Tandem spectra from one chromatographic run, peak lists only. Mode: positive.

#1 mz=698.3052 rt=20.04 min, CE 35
600.974 | 28; 596.624 | 25; 594.897 | 23; 570.224 | 20; 567.161 | 15; 553.374 | 22; 491.025 | 25; 478.906 | 100; 389.440 | 33; 221.133 | 9

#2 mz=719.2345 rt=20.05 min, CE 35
701.840 | 32; 603.488 | 67; 549.475 | 56; 513.280 | 100; 496.382 | 77; 395.171 | 52; 379.250 | 66

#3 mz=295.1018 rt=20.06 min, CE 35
284.055 | 4; 277.045 | 70; 275.940 | 9; 272.919 | 3; 271.324 | 25; 267.148 | 8; 258.941 | 92; 258.286 | 5; 255.033 | 2; 252.278 | 3; 251.136 | 7; 250.121 | 8; 249.078 | 31; 241.084 | 44; 228.805 | 2; 223.099 | 7; 216.888 | 7; 211.072 | 3; 207.214 | 6; 205.020 | 14; 193.066 | 2; 190.101 | 6; 178.941 | 2; 177.039 | 4; 175.043 | 15; 169.066 | 6; 166.204 | 3; 164.995 | 3; 163.937 | 3; 163.004 | 6; 145.044 | 32; 140.914 | 2; 139.031 | 3; 132.903 | 27; 115.016 | 100; 96.991 | 37

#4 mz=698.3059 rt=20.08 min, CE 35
652.070 | 43; 637.129 | 90; 625.023 | 76; 567.441 | 67; 509.942 | 87; 504.154 | 88; 403.871 | 100; 358.175 | 27

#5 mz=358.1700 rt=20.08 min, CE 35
341.896 | 51; 340.880 | 42; 340.229 | 11; 313.106 | 5; 296.068 | 100; 294.805 | 60; 259.817 | 32; 258.032 | 4; 230.292 | 2; 210.032 | 5; 209.127 | 8; 162.966 | 3; 133.869 | 2

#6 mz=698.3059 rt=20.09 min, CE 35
681.197 | 31; 656.879 | 50; 654.856 | 100; 595.230 | 61; 568.135 | 20; 564.832 | 44; 546.466 | 40; 534.440 | 21; 510.843 | 33; 395.017 | 43

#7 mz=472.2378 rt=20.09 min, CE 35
456.015 | 5; 455.347 | 50; 427.426 | 24; 426.280 | 17; 413.013 | 8; 411.472 | 14; 401.037 | 6; 369.437 | 12; 339.755 | 55; 324.989 | 5; 296.087 | 18; 294.777 | 16; 289.260 | 23; 265.197 | 64; 264.222 | 100; 259.957 | 18; 132.938 | 17

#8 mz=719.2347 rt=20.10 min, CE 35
662.186 | 15; 587.986 | 88; 585.875 | 12; 453.909 | 18; 416.472 | 100; 306.295 | 84

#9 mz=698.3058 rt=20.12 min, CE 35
680.074 | 100; 654.025 | 84; 638.558 | 64; 600.117 | 82; 566.115 | 16; 555.243 | 72; 548.297 | 72; 519.883 | 86; 516.316 | 64; 416.013 | 43; 265.111 | 24

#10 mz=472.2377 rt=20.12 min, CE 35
455.194 | 5; 428.792 | 20; 427.409 | 10; 412.976 | 5; 401.854 | 5; 385.383 | 9; 383.164 | 13; 369.336 | 32; 368.679 | 52; 360.871 | 14; 349.086 | 6; 345.090 | 11; 342.064 | 10; 331.223 | 16; 327.332 | 6; 325.332 | 15; 319.248 | 8; 296.128 | 22; 294.983 | 3; 281.101 | 12; 265.250 | 100; 264.099 | 58; 175.104 | 12; 173.957 | 16

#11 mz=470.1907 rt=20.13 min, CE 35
433.680 | 9; 429.012 | 31; 425.230 | 12; 424.090 | 96; 416.685 | 12; 407.080 | 20; 394.976 | 22; 379.813 | 32; 352.220 | 22; 347.127 | 26; 345.773 | 31; 337.961 | 100; 321.937 | 12; 305.085 | 30; 296.011 | 18; 295.075 | 8; 291.997 | 6; 290.205 | 12; 274.338 | 36; 264.053 | 10; 258.292 | 14; 240.215 | 14; 209.136 | 17

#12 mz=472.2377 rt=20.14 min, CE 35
457.050 | 36; 456.263 | 34; 454.362 | 10; 430.124 | 29; 428.290 | 9; 415.408 | 35; 411.347 | 24; 399.037 | 13; 393.675 | 36; 376.012 | 42; 344.941 | 22; 341.108 | 29; 325.930 | 7; 325.204 | 5; 313.085 | 13; 312.322 | 13; 311.709 | 97; 308.110 | 7; 294.079 | 100; 292.912 | 45; 288.868 | 22; 269.068 | 27; 264.868 | 25; 263.985 | 25; 258.847 | 15; 133.899 | 53

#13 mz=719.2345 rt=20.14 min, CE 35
703.052 | 100; 557.761 | 29; 541.095 | 17; 483.253 | 49; 393.771 | 36

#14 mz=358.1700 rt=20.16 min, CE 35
340.796 | 49; 339.875 | 10; 295.005 | 100; 258.804 | 40; 258.127 | 8; 241.062 | 3; 226.104 | 3; 208.802 | 14; 178.824 | 3; 162.849 | 3; 149.988 | 2; 114.984 | 7

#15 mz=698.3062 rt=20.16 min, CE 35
680.416 | 31; 679.524 | 49; 652.165 | 100; 628.528 | 51; 626.655 | 17; 566.444 | 36; 563.045 | 75; 550.199 | 21; 541.529 | 13; 536.145 | 39; 495.885 | 31; 452.224 | 46; 347.947 | 29

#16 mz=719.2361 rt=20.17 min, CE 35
688.089 | 79; 573.224 | 100; 399.357 | 44; 378.927 | 20; 365.253 | 21; 253.045 | 34

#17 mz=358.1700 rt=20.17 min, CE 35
342.893 | 80; 342.278 | 38; 341.310 | 11; 337.402 | 3; 325.041 | 100; 324.391 | 55; 316.329 | 7; 315.066 | 3; 314.032 | 3; 307.114 | 11; 297.037 | 20; 296.052 | 14; 294.227 | 32; 289.042 | 23; 288.257 | 3; 285.216 | 2; 272.198 | 4; 271.269 | 12; 259.951 | 4; 258.847 | 7; 256.012 | 7; 197.929 | 10; 179.992 | 11; 163.005 | 7; 144.868 | 5; 126.890 | 4

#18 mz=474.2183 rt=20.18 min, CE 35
462.148 | 28; 457.443 | 61; 456.174 | 33; 454.102 | 15; 446.544 | 10; 428.851 | 5; 415.139 | 10; 410.392 | 9; 402.125 | 24; 395.057 | 8; 386.249 | 7; 371.248 | 16; 360.178 | 17; 359.227 | 6; 356.389 | 13; 343.290 | 5; 341.317 | 12; 339.656 | 10; 326.044 | 8; 325.010 | 17; 324.400 | 15; 311.819 | 100; 310.671 | 8; 294.005 | 44; 290.061 | 11; 289.183 | 39; 266.210 | 41; 265.329 | 32; 264.256 | 35; 259.072 | 34; 255.827 | 13; 174.186 | 37; 133.929 | 38

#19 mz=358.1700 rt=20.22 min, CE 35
340.731 | 54; 339.810 | 2; 339.124 | 4; 294.992 | 100; 294.318 | 24; 292.845 | 2; 276.972 | 3; 258.902 | 28; 258.272 | 12; 240.876 | 3; 226.063 | 4; 208.975 | 12; 178.796 | 4; 163.054 | 2; 149.895 | 3; 132.998 | 3; 115.039 | 6

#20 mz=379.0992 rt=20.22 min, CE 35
370.977 | 4; 369.389 | 14; 361.128 | 100; 360.136 | 36; 343.300 | 26; 342.288 | 16; 335.168 | 7; 334.127 | 11; 333.151 | 15; 330.715 | 16; 321.125 | 13; 319.385 | 8; 316.891 | 22; 305.285 | 92; 300.985 | 12; 290.969 | 5; 289.024 | 15; 288.075 | 3; 280.841 | 7; 280.133 | 6; 278.133 | 7; 274.748 | 8; 271.775 | 11; 262.763 | 5; 250.135 | 36; 249.160 | 3; 247.055 | 63; 233.211 | 3; 232.071 | 5; 225.051 | 8; 217.172 | 17; 204.192 | 5; 201.258 | 6; 175.967 | 8; 163.005 | 6; 132.107 | 9

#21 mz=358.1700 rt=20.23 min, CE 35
350.970 | 6; 343.058 | 63; 342.417 | 15; 341.660 | 15; 337.103 | 4; 324.719 | 100; 313.734 | 3; 306.799 | 7; 296.995 | 13; 295.966 | 6; 295.188 | 4; 294.182 | 11; 289.099 | 13; 288.324 | 8; 279.145 | 3; 278.244 | 4; 270.052 | 6; 258.839 | 6; 244.140 | 4; 198.895 | 3; 198.091 | 5; 180.021 | 6; 163.059 | 4; 127.058 | 5

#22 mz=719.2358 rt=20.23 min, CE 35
702.486 | 49; 701.316 | 16; 675.230 | 25; 659.404 | 42; 628.497 | 28; 625.401 | 15; 543.358 | 35; 527.135 | 50; 474.175 | 57; 439.073 | 100; 345.070 | 13; 248.820 | 14

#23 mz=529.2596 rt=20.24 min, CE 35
512.260 | 3; 511.056 | 23; 493.583 | 4; 466.789 | 8; 462.129 | 7; 450.919 | 2; 448.240 | 8; 443.032 | 5; 441.314 | 3; 432.222 | 2; 431.528 | 8; 421.099 | 7; 409.436 | 6; 396.873 | 6; 395.230 | 100; 375.753 | 8; 367.026 | 8; 359.199 | 5; 347.413 | 6; 336.840 | 11; 321.212 | 2; 318.772 | 3; 298.313 | 4; 269.198 | 2; 224.089 | 4; 189.151 | 4

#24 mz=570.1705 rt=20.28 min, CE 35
308.188 | 100; 233.068 | 2; 179.055 | 5

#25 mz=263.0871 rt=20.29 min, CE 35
246.036 | 44; 245.055 | 100; 227.990 | 69; 227.208 | 24; 217.018 | 4; 147.079 | 7; 134.011 | 2

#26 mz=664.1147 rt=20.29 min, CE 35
542.175 | 100; 524.194 | 99; 428.135 | 3; 232.138 | 5

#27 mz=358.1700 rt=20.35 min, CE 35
340.685 | 47; 294.856 | 100; 258.877 | 24; 258.241 | 9; 229.132 | 8; 226.087 | 2; 209.007 | 9; 178.869 | 4; 162.929 | 2; 149.953 | 3; 114.929 | 6

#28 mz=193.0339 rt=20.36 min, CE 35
174.997 | 100; 146.916 | 6

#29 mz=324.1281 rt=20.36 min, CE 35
268.135 | 100; 212.054 | 3; 132.062 | 20

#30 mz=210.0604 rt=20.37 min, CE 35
192.896 | 100; 174.968 | 6

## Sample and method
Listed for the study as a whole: Petroselinum crispum, blank sample
Acquired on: LTQ-FT (Thermo Fisher Scientific)
This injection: cultivar: Paramount; organism: Petroselinum crispum; tissue: root; treatment: cultivation shelf grown
Project: LC-MS analysis of parsley
